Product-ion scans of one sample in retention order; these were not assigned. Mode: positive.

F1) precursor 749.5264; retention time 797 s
157.0869:392  182.9011:301  226.9509:1000  253.0821:294  295.1164:294  312.1464:315  365.9375:294  369.1746:329  385.2191:385  389.1393:399  422.2737:336  507.9026:322  544.1878:315  579.2728:482  582.2433:510  715.4893:315  725.8600:315  747.5198:315

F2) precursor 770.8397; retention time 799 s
129.0011:76  158.9613:322  159.1189:69  215.1825:71  226.9515:1000  227.9554:116  255.0743:76  280.9141:81  329.2458:84  362.9231:141  364.9167:68  441.2833:84  700.5021:66  705.3878:63  726.5032:68  735.4627:65  767.4947:84  768.2761:75

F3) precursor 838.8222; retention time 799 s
158.9634:324  173.0748:72  203.9469:73  212.0120:72  226.9510:1000  227.9578:183  228.9666:84  265.9516:78  265.9781:72  292.9491:89  294.9395:113  315.9555:78  362.9272:270  430.9124:84  443.3118:101  773.0111:70  837.0068:70  837.2429:75

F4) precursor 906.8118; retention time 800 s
121.0200:90  158.9662:467  200.9592:100  226.9518:1000  242.9304:96  252.8794:96  283.2741:102  290.9291:88  316.2315:92  359.2497:100  362.9256:359  388.8459:94  430.9104:239  431.9240:169  569.3865:98  634.8638:159  873.7288:92  904.5226:176

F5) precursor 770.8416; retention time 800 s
95.0881:43  158.9651:215  226.9507:1000  243.9521:50  265.1725:55  283.0832:43  335.2680:45  339.1971:45  362.9265:217  398.2336:42  413.2679:41  448.9092:45  457.4040:41  494.8097:42  551.9127:42  659.4442:42  700.2493:46  741.4771:58

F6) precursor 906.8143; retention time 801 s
96.0375:105  136.1504:87  158.9637:292  226.1355:82  226.9516:1000  266.0288:90  294.9431:106  346.9866:99  354.1339:105  362.9274:324  363.9280:80  413.2104:85  427.9982:96  430.9137:312  472.9081:101  498.9055:126  837.4675:90  904.0709:129

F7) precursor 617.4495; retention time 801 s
129.9861:268  136.9831:237  142.9382:242  148.0629:232  164.1159:232  239.1083:298  275.1266:242  375.3261:247  389.2530:232  390.7899:323  444.3162:222  481.3769:222  498.3710:232  522.0616:237  584.3772:232  585.3641:252  615.1427:1000  615.4072:293

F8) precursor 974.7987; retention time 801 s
103.0319:112  158.9641:356  181.0271:97  216.9203:95  226.9525:1000  294.9349:103  362.9208:557  430.9109:384  430.9869:156  431.9148:108  465.2353:110  497.5762:118  498.8965:367  566.8999:287  592.8419:141  634.8773:112  646.7692:99  702.8852:112

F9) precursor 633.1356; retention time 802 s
155.0706:64  158.9638:395  209.0404:63  226.9513:1000  227.9632:67  268.9877:70  283.2707:70  285.0421:64  371.1656:81  430.9306:103  431.4059:77  501.3835:67  598.8939:80  598.9391:64  631.0981:86  631.3831:61  631.4357:125  631.4783:78

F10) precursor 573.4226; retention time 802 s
129.9922:719  254.1374:772  301.2128:789  332.2028:842  335.2060:895  363.1304:824  377.7630:789  387.1667:684  428.9291:859  477.3025:754  488.8068:807  522.9167:737  550.9498:947  551.6966:1000  559.5320:895  570.3793:947  570.9071:684  571.4053:807

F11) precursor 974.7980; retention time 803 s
123.0537:84  143.0838:82  149.8215:98  158.9256:84  158.9641:145  179.8053:91  226.9540:1000  265.9703:75  294.9399:152  362.9264:447  365.9196:86  430.9118:447  443.9301:84  498.8885:147  525.3545:91  569.4101:87  811.4091:98  940.6352:86

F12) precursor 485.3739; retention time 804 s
122.0996:58  164.8127:57  189.1552:55  226.9532:50  237.7836:55  354.3810:68  355.3858:47  356.2455:51  382.9176:66  385.0861:47  397.3919:50  409.0495:47  431.9062:66  440.7990:61  451.1806:50  457.2207:55  482.3728:47  485.3784:1000

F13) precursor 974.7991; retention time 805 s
158.9641:289  226.9525:1000  270.2263:96  294.9339:105  336.9244:91  362.9265:463  389.4178:93  430.9140:474  493.2637:93  498.9017:226  499.9095:100  501.2899:84  566.8954:212  633.4124:134  634.8768:96  663.3032:89  740.3661:86  760.8135:84

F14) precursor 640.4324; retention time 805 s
219.2097:54  226.9529:66  266.9417:51  283.2610:117  285.2068:52  311.2919:73  316.0474:53  329.2450:69  371.1500:94  385.1681:45  400.3015:50  421.2188:47  431.9351:49  474.2332:48  530.1232:48  606.8705:48  638.1301:51  640.4403:1000

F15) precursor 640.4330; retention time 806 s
158.9633:349  200.9564:372  226.9512:388  227.9742:388  283.2657:1000  284.2684:356  285.2697:380  310.3205:349  357.2732:419  430.9225:449  436.1938:372  437.1932:419  597.3719:349  601.4846:380  602.7055:511  606.3904:364  618.3931:426  638.6160:372

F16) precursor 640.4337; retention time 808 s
158.9659:104  283.2627:94  311.2906:64  320.8602:46  362.9427:47  438.1999:61  447.9148:48  469.3184:52  496.7377:64  506.4863:47  595.8360:45  598.0436:58  601.6411:56  614.7413:53  618.6904:45  633.3957:46  638.3895:44  640.4396:1000

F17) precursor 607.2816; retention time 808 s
200.9519:258  221.0806:358  225.0475:232  226.9512:324  265.9673:232  299.0562:218  355.0658:355  400.9839:229  432.2292:246  444.2283:266  446.2152:249  447.2155:200  460.2224:484  461.2339:372  473.2460:200  532.2521:195  547.2690:1000  548.2659:306

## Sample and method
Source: Psychotria capitata
MS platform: impact
Preparation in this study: Plant extracts analysed at 10x, 20x or 100x dilution by LC-MS/MS on a Bruker impact QTOF.
Sample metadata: dose: 10x dilution; material: plant extract
Study: Psychotria Plant Extracts
Tags: Psychotria, Plant
